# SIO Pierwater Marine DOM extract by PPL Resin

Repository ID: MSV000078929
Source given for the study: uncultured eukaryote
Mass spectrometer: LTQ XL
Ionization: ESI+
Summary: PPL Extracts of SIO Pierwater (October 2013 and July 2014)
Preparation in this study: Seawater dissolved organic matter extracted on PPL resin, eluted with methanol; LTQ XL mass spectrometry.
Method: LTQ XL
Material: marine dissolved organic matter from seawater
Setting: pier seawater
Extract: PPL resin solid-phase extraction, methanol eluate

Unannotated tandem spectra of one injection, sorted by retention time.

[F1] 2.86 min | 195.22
89.0698[5]; 107.0377[8]; 111.1330[6]; 121.1062[11]; 125.0777[6]; 135.0626[59]; 137.1533[10]; 139.0877[20]; 149.1601[24]; 151.1730[14]; 153.1576[36]; 159.0609[6]; 163.0648[86]; 165.0845[6]; 167.1056[45]; 177.1857[100]; 178.0726[8]; 180.2067[9]

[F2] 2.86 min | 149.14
79.0249[3]; 91.1009[3]; 105.0318[10]; 107.1265[22]; 111.0486[1]; 119.0784[5]; 121.1437[100]; 123.0712[1]; 127.1020[2]; 131.1583[28]; 134.1408[4]; 139.0920[2]

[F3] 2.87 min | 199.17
111.0913[5]; 123.1256[4]; 125.0995[14]; 129.1042[5]; 130.9715[4]; 139.1377[27]; 141.1295[5]; 143.1000[22]; 149.0549[4]; 153.1416[11]; 154.9660[8]; 157.0841[55]; 163.1530[13]; 167.1388[66]; 171.1743[100]; 181.1025[63]; 182.1052[9]; 184.1191[29]

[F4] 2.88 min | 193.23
119.1424[12]; 120.0813[5]; 121.1603[7]; 123.0934[6]; 125.1510[6]; 131.1307[15]; 133.0955[46]; 135.1340[7]; 137.1162[20]; 147.1567[12]; 149.0265[29]; 151.1663[29]; 161.0618[67]; 163.1190[7]; 165.0880[44]; 175.1276[100]; 176.1681[10]; 178.1002[12]

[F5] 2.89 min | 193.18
105.1044[6]; 109.1430[5]; 119.1236[15]; 120.0757[5]; 123.0622[9]; 125.0253[6]; 133.0896[49]; 135.1569[8]; 137.1494[21]; 147.1405[12]; 148.9859[36]; 151.0939[37]; 161.0396[69]; 163.1701[7]; 165.1674[47]; 175.0640[100]; 176.1732[10]; 178.0091[15]

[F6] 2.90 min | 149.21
69.0419[3]; 78.9893[2]; 91.0389[1]; 93.0966[23]; 105.1258[12]; 107.0149[28]; 121.0738[100]; 123.0860[1]; 131.0658[28]; 133.1366[4]; 133.9728[3]

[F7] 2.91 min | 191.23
107.0488[4]; 109.1024[2]; 111.0903[3]; 117.0970[5]; 119.1297[4]; 121.1042[7]; 131.0649[24]; 133.0421[3]; 135.1104[13]; 145.1777[12]; 147.0918[42]; 149.0654[25]; 159.0693[29]; 161.0897[5]; 163.0717[52]; 173.0707[100]; 174.1211[6]; 176.1440[3]

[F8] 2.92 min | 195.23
95.0710[3]; 113.0009[3]; 121.0547[11]; 125.1502[7]; 133.0296[4]; 135.0281[57]; 137.1684[9]; 139.1113[12]; 149.1633[18]; 151.1258[9]; 153.0828[43]; 163.1464[85]; 165.0941[5]; 167.0551[41]; 177.1197[100]; 178.0845[6]; 180.1551[14]; 181.1402[4]

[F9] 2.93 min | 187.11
80.9630[3]; 103.1189[8]; 117.1400[6]; 119.1102[4]; 125.1239[2]; 130.1692[2]; 131.1396[17]; 137.1521[2]; 141.1212[11]; 142.0611[2]; 145.1327[44]; 155.2006[73]; 157.2021[4]; 158.1618[4]; 159.1157[100]; 169.2167[41]; 170.2203[11]; 172.1619[25]

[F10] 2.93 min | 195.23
95.0701[4]; 107.1122[10]; 111.1232[4]; 121.0635[13]; 125.0912[9]; 133.1275[5]; 135.0803[58]; 137.0973[13]; 139.1603[14]; 149.1022[16]; 151.0708[15]; 152.1572[5]; 153.1484[36]; 163.1174[83]; 165.1439[7]; 167.0697[51]; 177.1035[100]; 178.1670[8]

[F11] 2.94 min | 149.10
69.0125[2]; 70.9914[2]; 103.0449[2]; 105.1189[9]; 107.1019[31]; 111.0526[2]; 117.0509[2]; 119.0835[6]; 119.8753[2]; 121.0134[100]; 131.1375[33]; 132.1376[3]

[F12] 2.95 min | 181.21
93.0724[4]; 95.1171[4]; 107.0454[11]; 109.0948[3]; 111.0756[5]; 121.0503[41]; 123.1016[9]; 125.0179[12]; 135.0464[23]; 137.0722[6]; 139.1407[24]; 145.1551[5]; 149.0980[77]; 151.1225[3]; 153.1059[28]; 163.0716[100]; 164.1583[3]; 166.2010[6]

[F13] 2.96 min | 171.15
83.9689[1]; 104.9607[4]; 107.1426[1]; 111.0514[20]; 125.0129[3]; 127.1279[2]; 128.0574[5]; 129.1101[13]; 130.0444[2]; 136.1145[8]; 138.9139[40]; 143.0105[100]; 153.1133[18]; 154.1127[3]; 155.1209[3]; 156.1432[67]; 161.0538[3]

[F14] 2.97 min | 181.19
93.1012[3]; 95.1028[4]; 107.1460[7]; 109.1191[4]; 111.0992[3]; 121.0408[36]; 123.1532[11]; 135.0574[20]; 137.1480[6]; 138.1259[2]; 139.1420[21]; 145.1855[5]; 149.0505[75]; 151.1410[2]; 153.0650[26]; 163.1114[100]; 164.1535[6]; 166.1354[3]

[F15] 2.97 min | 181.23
85.0899[2]; 93.0808[5]; 95.1305[3]; 107.1157[8]; 111.1124[6]; 121.1499[45]; 123.0779[13]; 125.0441[10]; 135.1611[30]; 137.1251[7]; 139.0818[28]; 145.1364[6]; 149.1419[78]; 153.0827[30]; 163.0498[100]; 164.1410[5]; 165.0308[2]; 166.1830[4]

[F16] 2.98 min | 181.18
93.0131[4]; 95.1333[4]; 105.0463[2]; 107.1167[7]; 109.0965[3]; 111.0984[5]; 121.0592[40]; 123.0934[11]; 125.1192[8]; 135.1515[21]; 136.1297[2]; 137.1568[5]; 139.1314[24]; 149.0253[71]; 153.1208[28]; 163.0786[100]; 164.0615[7]; 166.0893[4]

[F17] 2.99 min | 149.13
74.0110[1]; 77.0376[2]; 78.9864[4]; 82.0385[1]; 90.9153[2]; 93.0411[19]; 104.1387[1]; 105.1132[12]; 107.0803[32]; 115.0220[1]; 119.0349[3]; 121.0844[100]; 122.0573[2]; 131.0421[44]; 134.0375[3]

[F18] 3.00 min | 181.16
81.1047[2]; 93.1108[4]; 95.1181[4]; 107.0617[8]; 111.1333[3]; 121.0817[35]; 123.1190[11]; 125.0718[11]; 135.1188[22]; 137.1324[7]; 139.1371[23]; 149.0415[91]; 151.1594[3]; 153.0506[28]; 163.0751[100]; 164.1026[7]; 165.1460[2]; 166.1104[3]

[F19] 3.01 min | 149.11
93.0881[22]; 103.0779[2]; 105.0916[11]; 107.0427[24]; 119.1314[7]; 121.0888[100]

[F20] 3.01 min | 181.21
83.0302[2]; 93.0500[4]; 95.0797[6]; 107.1413[9]; 109.0900[5]; 111.0509[8]; 119.1397[3]; 121.1428[50]; 125.1049[14]; 135.1464[34]; 137.1480[11]; 139.0117[35]; 145.1273[5]; 149.1105[85]; 153.1938[29]; 163.0856[100]; 164.1965[8]; 166.0683[6]

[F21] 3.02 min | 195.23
93.0823[3]; 107.0674[7]; 111.0940[4]; 121.0608[10]; 123.0585[7]; 135.0409[54]; 139.1081[9]; 149.0654[16]; 151.1333[12]; 152.1296[6]; 153.1171[36]; 159.1706[6]; 163.1478[89]; 165.1269[7]; 166.0758[4]; 167.0285[43]; 177.0802[100]; 179.9568[13]

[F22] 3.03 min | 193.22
107.0489[4]; 119.0209[12]; 120.0217[4]; 121.1403[5]; 123.1547[7]; 131.1414[18]; 133.0459[54]; 135.1805[9]; 137.0016[22]; 147.0655[16]; 149.0605[22]; 151.0646[28]; 161.1239[82]; 163.1763[4]; 165.1610[49]; 175.0717[100]; 176.1352[11]; 177.8515[9]

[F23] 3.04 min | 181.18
93.0205[3]; 95.1129[3]; 97.0705[2]; 107.1002[7]; 111.1201[4]; 121.0488[36]; 122.9955[9]; 125.1252[8]; 135.0991[20]; 137.1061[4]; 139.1691[22]; 145.0404[4]; 149.0250[78]; 151.1445[2]; 153.0774[23]; 163.0366[100]; 164.0635[6]; 166.1412[4]

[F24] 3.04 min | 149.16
69.0508[2]; 81.0124[1]; 105.0919[7]; 105.8674[2]; 107.1162[20]; 119.0721[4]; 121.1212[100]; 131.0509[27]; 132.0117[1]; 133.1589[2]; 134.0688[2]

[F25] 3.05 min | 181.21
93.0590[2]; 95.0686[3]; 107.0851[7]; 109.0501[4]; 111.0092[4]; 121.1250[31]; 123.0367[11]; 125.1175[7]; 135.1617[16]; 137.0875[6]; 139.1732[18]; 145.1656[4]; 149.0366[79]; 151.0249[2]; 153.1120[22]; 163.1278[100]; 164.1725[7]; 166.1898[2]

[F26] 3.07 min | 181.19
93.0735[4]; 97.0786[3]; 107.0158[11]; 109.1301[5]; 111.0827[4]; 119.1325[2]; 121.0473[42]; 123.0382[9]; 125.0642[10]; 137.0969[8]; 139.1354[28]; 145.1267[6]; 149.0857[72]; 151.0881[4]; 153.0445[30]; 163.0577[100]; 164.0123[7]; 166.1569[4]

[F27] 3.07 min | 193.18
108.9771[4]; 110.9767[4]; 119.1176[8]; 120.0853[5]; 121.1456[4]; 125.1116[4]; 132.9989[40]; 135.1232[5]; 137.0589[18]; 147.1506[18]; 149.0332[39]; 151.0802[24]; 161.0469[58]; 163.1565[5]; 165.1436[49]; 175.0684[100]; 176.1271[6]; 178.1516[11]

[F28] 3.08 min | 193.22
105.1429[8]; 107.0244[4]; 109.1280[5]; 111.0250[4]; 121.1139[5]; 124.9964[6]; 131.0780[13]; 133.0764[50]; 135.1524[11]; 137.1209[26]; 146.9822[15]; 149.0306[32]; 151.1649[26]; 161.1618[75]; 165.1135[60]; 175.1225[100]; 176.1990[12]; 178.0776[6]

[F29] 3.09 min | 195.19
107.1349[7]; 111.1235[5]; 121.1500[9]; 123.0754[5]; 125.1015[4]; 133.1474[4]; 135.0367[59]; 137.1486[7]; 139.1549[11]; 149.1454[13]; 151.1295[18]; 153.1386[38]; 163.1684[87]; 165.1355[5]; 167.1482[40]; 177.1523[100]; 178.2309[6]; 180.1953[5]

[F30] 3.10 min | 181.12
93.1089[4]; 95.0995[5]; 111.1313[6]; 119.0056[2]; 121.0531[40]; 123.0394[11]; 124.9791[11]; 131.1403[2]; 135.1545[28]; 137.1231[6]; 139.0333[32]; 145.1519[4]; 149.0631[79]; 151.0636[3]; 153.1080[30]; 163.0649[100]; 166.0033[5]; 167.0182[2]

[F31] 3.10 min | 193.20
97.1096[3]; 107.1354[3]; 109.0730[5]; 119.1416[14]; 121.1156[5]; 125.0780[5]; 131.1425[13]; 133.1294[52]; 135.1646[6]; 137.0788[22]; 147.1473[16]; 148.9909[30]; 151.1302[23]; 161.0659[71]; 165.1598[56]; 175.0586[100]; 176.1093[12]; 178.0674[8]

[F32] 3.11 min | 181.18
93.1133[5]; 95.0015[3]; 105.1236[2]; 107.0800[8]; 111.0690[4]; 121.1311[39]; 123.0269[15]; 125.1277[12]; 135.1779[29]; 137.0737[10]; 139.1675[32]; 145.1776[7]; 149.0398[80]; 151.1319[5]; 153.1696[31]; 163.0510[100]; 164.1931[7]; 166.2051[2]

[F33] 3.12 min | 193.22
109.1186[4]; 119.1144[11]; 121.1337[7]; 123.0432[8]; 125.1516[9]; 131.0556[12]; 133.0752[47]; 135.0764[5]; 137.0249[23]; 148.9870[32]; 151.1124[27]; 157.1395[4]; 161.1630[66]; 163.1646[7]; 165.0834[50]; 175.0439[100]; 176.0969[9]; 178.1770[9]

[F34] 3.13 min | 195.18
89.0585[4]; 107.1327[7]; 111.1239[6]; 121.0996[19]; 125.1637[7]; 131.1737[5]; 135.0391[61]; 137.1391[11]; 139.1786[15]; 149.1443[18]; 153.0966[39]; 163.1271[98]; 165.1467[5]; 167.0854[45]; 177.1637[100]; 178.1652[8]; 180.1640[7]; 181.1465[4]

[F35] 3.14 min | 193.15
105.0626[6]; 119.1209[13]; 121.0733[4]; 123.0545[5]; 125.1460[7]; 131.1239[10]; 133.1663[45]; 135.1519[7]; 137.1077[23]; 147.0833[18]; 149.0832[27]; 150.1259[4]; 151.1765[25]; 161.0695[82]; 165.0885[48]; 175.1211[100]; 176.0458[9]; 178.0046[9]

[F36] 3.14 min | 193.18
119.1518[13]; 121.1100[6]; 123.0923[10]; 125.1410[6]; 131.1454[11]; 133.1427[52]; 135.1432[7]; 137.1321[25]; 147.1496[17]; 148.9765[30]; 150.0965[4]; 151.1876[39]; 161.0727[87]; 163.1799[7]; 165.1277[63]; 175.0770[100]; 176.1559[8]; 178.0809[12]

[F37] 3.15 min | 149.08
57.0033[2]; 81.0977[2]; 91.0618[2]; 105.1277[4]; 107.1072[19]; 114.9983[1]; 119.1237[2]; 121.0561[100]; 131.1263[22]; 134.1497[2]; 149.0761[3]

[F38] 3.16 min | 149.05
93.0846[22]; 105.0908[7]; 117.1049[3]; 119.0754[5]; 120.0960[2]; 121.1225[100]; 123.0714[1]; 131.1075[16]; 132.0173[2]; 132.9260[3]; 134.1324[2]

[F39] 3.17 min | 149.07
55.0624[1]; 91.0363[2]; 106.0936[1]; 107.0527[19]; 116.9707[2]; 119.0757[7]; 121.1162[100]; 131.1389[30]; 133.0519[2]; 134.1219[1]

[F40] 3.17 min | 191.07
95.1239[2]; 107.1053[3]; 109.1162[2]; 111.0576[4]; 118.9856[4]; 121.1141[8]; 131.0316[19]; 133.1746[4]; 135.1603[13]; 145.0849[13]; 147.0923[37]; 149.1349[20]; 159.0586[23]; 161.1036[8]; 162.1092[2]; 163.1455[43]; 173.0428[100]; 176.0206[9]

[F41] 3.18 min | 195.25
107.0963[7]; 121.1332[14]; 123.0359[5]; 125.1174[5]; 133.0982[7]; 135.0722[62]; 137.1813[12]; 139.0942[15]; 149.1688[13]; 151.0867[14]; 152.1666[7]; 153.1139[41]; 159.1432[7]; 163.0508[89]; 167.1255[49]; 177.1788[100]; 178.1954[8]; 180.1453[8]

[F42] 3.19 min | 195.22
107.0553[7]; 113.0244[5]; 119.0526[4]; 121.1113[12]; 125.0799[8]; 133.1360[4]; 135.1487[55]; 137.1086[5]; 139.1036[11]; 149.0197[19]; 150.8955[11]; 153.0925[41]; 159.0896[6]; 163.0933[83]; 167.1070[50]; 177.0399[100]; 178.0715[9]; 180.1673[11]

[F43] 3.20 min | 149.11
69.0527[2]; 88.9170[2]; 91.0628[3]; 93.1312[19]; 106.9975[20]; 116.9184[5]; 118.8758[5]; 121.1064[100]; 131.1162[34]

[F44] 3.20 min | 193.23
105.1084[7]; 109.1423[5]; 119.0948[14]; 121.1291[4]; 125.0743[5]; 131.0616[9]; 133.1228[41]; 135.0687[7]; 137.0379[22]; 147.1940[11]; 148.9959[25]; 150.0978[4]; 151.0832[33]; 161.1604[68]; 165.0218[45]; 175.0471[100]; 176.0160[10]; 178.0662[13]

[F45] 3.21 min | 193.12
97.1007[5]; 109.0920[6]; 119.0747[20]; 123.1546[7]; 125.0921[10]; 131.1051[12]; 133.0290[50]; 135.1726[8]; 137.1625[27]; 147.0747[13]; 149.0204[30]; 151.1505[37]; 161.0902[82]; 163.1387[6]; 165.0910[52]; 175.0893[100]; 176.1198[8]; 178.1224[8]

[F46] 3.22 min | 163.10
89.0113[4]; 105.0902[16]; 107.1290[18]; 117.1602[2]; 119.0378[4]; 121.1096[27]; 129.0070[2]; 131.0366[9]; 133.1737[25]; 135.1590[100]; 145.1316[30]

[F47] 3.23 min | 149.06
69.0379[2]; 79.0860[1]; 80.8730[1]; 93.1096[23]; 103.0991[4]; 114.9618[1]; 116.0712[1]; 119.1407[4]; 121.0226[100]; 122.0794[1]; 131.1381[39]; 134.1529[3]

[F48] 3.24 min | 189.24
95.1174[3]; 101.0337[6]; 119.0296[12]; 129.1579[12]; 131.0270[7]; 133.1619[15]; 143.1483[18]; 145.1463[15]; 147.1220[45]; 157.0143[43]; 159.1661[4]; 160.0904[4]; 161.0787[100]; 162.1696[5]; 171.1099[65]; 172.1201[11]; 174.1108[16]; 175.0905[6]

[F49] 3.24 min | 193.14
109.1057[6]; 119.1081[11]; 120.0796[4]; 121.1297[7]; 123.1031[5]; 125.0740[7]; 131.0872[14]; 133.0660[46]; 135.1703[9]; 137.1650[24]; 147.0887[18]; 149.1570[26]; 150.0395[6]; 151.0750[24]; 161.1467[73]; 165.1647[44]; 175.0763[100]; 178.0900[9]

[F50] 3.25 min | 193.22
105.0503[5]; 109.0894[6]; 119.0398[11]; 120.0887[4]; 121.1454[4]; 123.1611[6]; 131.0891[11]; 133.0352[53]; 135.1014[6]; 137.1383[26]; 149.0163[28]; 151.1642[29]; 161.0678[69]; 162.9439[5]; 165.1472[51]; 175.0108[100]; 176.1919[10]; 178.1758[9]

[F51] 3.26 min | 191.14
95.1163[2]; 107.1091[4]; 111.0158[5]; 117.0311[6]; 119.1244[4]; 121.0838[7]; 131.1163[23]; 133.1629[4]; 135.0708[14]; 145.0820[14]; 146.9857[44]; 149.1686[22]; 159.0254[27]; 161.0894[5]; 163.1124[51]; 172.9966[100]; 173.9922[4]; 176.0798[5]

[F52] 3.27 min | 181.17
93.0872[3]; 107.0995[8]; 109.1277[3]; 111.1239[4]; 121.1308[34]; 123.0528[8]; 125.1581[7]; 135.1808[19]; 137.0867[5]; 139.0563[20]; 142.9087[1]; 145.1766[4]; 149.0224[81]; 151.1672[2]; 153.0810[23]; 163.0627[100]; 164.1374[5]; 166.0254[4]

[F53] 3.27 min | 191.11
90.9998[2]; 111.0712[2]; 117.1193[2]; 119.1456[2]; 121.1027[5]; 131.1270[16]; 133.1127[3]; 135.1173[9]; 145.0609[13]; 147.0613[52]; 149.1317[17]; 154.0790[2]; 159.1182[19]; 161.1410[7]; 163.1498[35]; 173.0856[100]; 174.0627[4]; 176.1117[8]

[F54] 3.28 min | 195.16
107.1093[6]; 121.1339[11]; 125.1211[4]; 133.0827[4]; 135.0624[47]; 137.0971[12]; 138.1638[5]; 139.1207[12]; 149.0604[17]; 151.0318[17]; 153.1729[35]; 159.0854[4]; 163.0741[84]; 165.1908[4]; 167.0125[49]; 177.1166[100]; 178.1139[10]; 180.1722[12]

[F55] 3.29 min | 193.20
104.9803[4]; 119.0688[11]; 121.1132[6]; 123.1364[6]; 125.1577[5]; 131.1385[10]; 133.0251[49]; 135.1288[9]; 137.0445[23]; 147.1358[17]; 149.0928[31]; 151.0849[32]; 161.0539[80]; 162.9288[6]; 165.1514[45]; 175.0392[100]; 176.0958[5]; 177.9608[6]

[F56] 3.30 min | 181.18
81.0815[1]; 93.0766[3]; 95.1185[2]; 107.1192[8]; 111.0759[3]; 121.1370[34]; 123.0490[9]; 125.1084[7]; 135.1065[19]; 137.1211[5]; 139.1310[18]; 145.0809[4]; 149.0387[75]; 151.0735[2]; 153.0144[23]; 163.0798[100]; 164.0744[4]; 166.0797[4]

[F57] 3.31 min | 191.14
105.0784[1]; 111.1275[5]; 117.0226[3]; 118.9787[3]; 131.0780[14]; 135.1493[10]; 136.0783[1]; 145.1369[7]; 146.9382[55]; 149.1562[17]; 159.1562[18]; 160.1831[1]; 163.1687[42]; 173.0051[100]; 174.1319[3]; 176.0949[6]; 182.0269[1]; 184.0085[1]

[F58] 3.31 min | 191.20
109.1212[2]; 111.0540[4]; 117.0614[3]; 119.0664[3]; 121.0989[7]; 131.1590[28]; 133.0833[7]; 134.9980[15]; 145.1477[13]; 147.0538[46]; 148.1496[3]; 149.0999[33]; 159.1791[25]; 161.1493[5]; 163.0416[53]; 173.0319[100]; 174.2126[6]; 176.2121[8]

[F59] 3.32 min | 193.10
105.1017[5]; 109.0906[5]; 119.1216[21]; 121.1251[7]; 125.1497[9]; 131.1395[16]; 133.1277[56]; 135.1660[9]; 137.1174[22]; 147.1933[15]; 148.9855[30]; 151.0597[34]; 161.0474[82]; 164.1746[5]; 165.0719[53]; 175.0331[100]; 176.0838[8]; 178.1568[9]

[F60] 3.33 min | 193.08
109.0341[5]; 119.0871[29]; 123.1558[6]; 125.1057[5]; 131.1556[11]; 132.9998[43]; 135.1408[8]; 137.1283[18]; 147.1352[15]; 148.9413[50]; 151.1625[31]; 161.0754[64]; 164.1185[7]; 165.0648[38]; 174.1781[7]; 175.0474[100]; 176.2273[11]; 178.1653[11]

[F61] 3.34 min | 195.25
89.1096[5]; 107.0509[7]; 121.0351[12]; 123.1066[5]; 125.1470[12]; 135.1297[58]; 137.1311[7]; 139.1024[12]; 149.1246[12]; 151.1200[14]; 153.0670[39]; 159.1505[5]; 163.0052[83]; 165.0857[6]; 167.0805[41]; 177.1492[100]; 178.0516[7]; 180.2126[5]

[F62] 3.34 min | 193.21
108.9446[5]; 119.1507[12]; 121.1235[6]; 123.0675[8]; 131.0422[14]; 133.0561[53]; 135.1113[10]; 137.1800[26]; 149.0138[26]; 150.1000[7]; 151.1640[33]; 157.1059[4]; 161.0830[83]; 163.1546[5]; 165.0946[58]; 175.1387[100]; 176.1350[13]; 178.1535[8]

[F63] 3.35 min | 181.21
83.0436[3]; 95.1230[4]; 107.0269[10]; 109.1479[4]; 111.0749[6]; 121.1083[46]; 123.1268[14]; 125.0707[8]; 135.0711[24]; 137.1315[7]; 139.1066[36]; 145.1099[6]; 149.0299[70]; 151.1170[3]; 153.1798[29]; 163.0622[100]; 164.1232[7]; 166.1448[6]

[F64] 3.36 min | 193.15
107.1184[4]; 119.0574[10]; 121.1189[5]; 123.1584[4]; 125.1472[6]; 131.1141[11]; 133.0545[42]; 135.1644[9]; 137.1423[21]; 147.1304[16]; 149.0907[26]; 151.1099[30]; 161.0358[73]; 163.1244[6]; 165.0538[45]; 175.0546[100]; 176.1087[8]; 177.9793[10]

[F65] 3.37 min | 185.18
97.0434[3]; 106.9922[5]; 111.0872[8]; 125.0505[28]; 127.1539[3]; 129.1399[5]; 135.0686[6]; 139.1034[7]; 143.1746[13]; 149.1659[4]; 153.0474[100]; 154.1403[1]; 157.0668[34]; 167.0632[59]; 168.1170[3]; 170.1003[9]; 171.2126[1]; 176.0744[3]

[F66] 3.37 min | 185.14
85.0556[2]; 93.0621[2]; 95.0891[2]; 107.1102[5]; 111.0395[7]; 121.1420[5]; 123.0244[2]; 125.1510[28]; 127.1337[2]; 135.0694[7]; 139.0611[7]; 141.0862[4]; 142.0523[3]; 143.1601[22]; 153.1200[100]; 155.1739[2]; 157.1450[35]; 167.1115[59]

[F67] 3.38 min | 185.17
85.0934[8]; 94.9834[7]; 111.1380[20]; 121.0535[3]; 125.0474[23]; 126.1096[9]; 129.1679[8]; 134.9521[17]; 139.1420[7]; 141.0341[3]; 142.0794[7]; 153.1335[100]; 157.0806[95]; 167.1477[21]; 168.2047[5]; 169.1039[7]; 170.1541[46]; 178.1306[3]

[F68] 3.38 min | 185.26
85.1011[2]; 97.1356[2]; 107.1205[3]; 121.1025[4]; 125.1467[16]; 128.0958[1]; 129.1109[6]; 135.1501[8]; 137.0713[2]; 139.1169[8]; 143.1850[14]; 153.0116[100]; 155.0257[3]; 157.0747[47]; 167.1350[64]; 168.1185[4]; 170.0502[10]; 171.0725[3]

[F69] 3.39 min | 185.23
93.0521[2]; 97.1292[5]; 111.0332[7]; 121.1332[3]; 125.0847[31]; 129.1555[5]; 135.1201[6]; 139.1263[9]; 140.8924[3]; 142.1051[4]; 143.1208[19]; 149.1889[5]; 153.1268[100]; 155.0879[3]; 157.0384[48]; 167.1596[53]; 168.1344[6]; 170.1794[20]

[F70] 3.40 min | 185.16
73.0597[2]; 83.0987[3]; 97.0906[4]; 109.1038[2]; 111.0052[7]; 125.0864[24]; 127.0163[1]; 135.0167[8]; 139.1046[8]; 141.0906[4]; 143.1684[10]; 149.0267[8]; 153.0578[100]; 155.1363[1]; 157.1890[34]; 167.1546[55]; 168.1952[3]; 171.1493[3]

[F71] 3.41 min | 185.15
81.1001[3]; 95.0230[6]; 107.0521[9]; 111.0925[13]; 125.1005[35]; 127.0564[4]; 129.0938[8]; 135.0906[14]; 137.0932[4]; 142.0574[8]; 143.1044[21]; 153.1075[70]; 153.9697[5]; 157.1439[100]; 167.1035[32]; 168.0709[11]; 170.1060[51]; 178.8013[7]

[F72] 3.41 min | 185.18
97.0197[4]; 107.1336[6]; 111.0862[8]; 115.1400[2]; 121.1217[3]; 125.1668[26]; 127.1012[3]; 129.0278[6]; 135.1561[8]; 139.1299[10]; 141.1084[4]; 149.1878[7]; 153.0686[100]; 157.1051[41]; 167.0597[62]; 168.2179[2]; 170.1079[9]; 171.2015[2]

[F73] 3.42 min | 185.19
99.0698[2]; 105.8955[1]; 107.0977[3]; 111.0479[9]; 121.0851[3]; 125.0983[27]; 127.0872[2]; 129.1284[5]; 135.1037[10]; 139.1366[8]; 142.1816[4]; 143.1636[9]; 153.0833[100]; 156.1621[1]; 157.1473[35]; 167.1638[59]; 168.0874[4]; 171.1208[3]

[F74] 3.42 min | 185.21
98.0923[2]; 107.1076[4]; 113.0625[3]; 121.0805[3]; 125.0792[22]; 135.1168[8]; 139.1267[6]; 141.1590[4]; 141.9103[2]; 143.1003[18]; 149.1605[6]; 153.0719[100]; 157.1010[40]; 158.1743[3]; 167.1012[55]; 168.1497[5]; 170.1554[8]; 171.2210[2]
